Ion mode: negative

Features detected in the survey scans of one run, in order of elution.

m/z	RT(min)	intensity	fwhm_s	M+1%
114.931	14.69	1.2e1	6	-
138.869	14.69	1.1e1	4	-
306.743	14.69	9.1e0	4	-
102.935	14.70	1.3e1	4	-
117.925	14.70	4.4e1	16	-
174.867	14.70	1.4e1	5	-
137.008	14.71	1.9e1	5	-
161.860	14.71	1.4e1	5	-
159.868	14.71	1.1e1	3	-
495.314	14.71	7.6e0	7	-
670.484	14.72	2.0e1	5	-
160.844	14.72	1.3e1	5	-
451.321	14.75	2.2e1	5	-
200.854	14.75	2.1e1	5	-
711.508	14.75	2.0e1	8	-
182.857	14.75	1.2e1	3	-
201.856	14.75	1.1e1	4	-
144.915	14.75	1.0e1	6	-
263.162	14.76	3.7e1	10	-
888.678	14.76	1.4e1	5	-
112.984	14.76	1.8e1	20	-
486.298	14.76	1.6e1	6	-
437.327	14.76	1.5e1	4	-
465.333	14.77	3.2e1	8	-
713.495	14.77	1.2e1	5	-
197.811	14.78	1.9e1	4	-
425.279	14.78	5.1e0	3	-
160.842	14.79	1.7e1	7	-
118.931	14.79	1.0e1	5	-
183.852	14.79	6.1e0	5	-
669.501	14.80	2.7e1	4	-
683.488	14.80	1.5e1	4	-
114.937	14.80	1.3e1	5	-
134.889	14.81	5.3e1	4	-
293.173	14.81	2.1e1	4	-
494.109	14.81	1.4e1	5	-
466.342	14.82	1.2e1	4	-
485.280	14.83	3.4e1	4	-
200.850	14.83	3.0e1	4	-
134.893	14.84	4.6e1	11	-
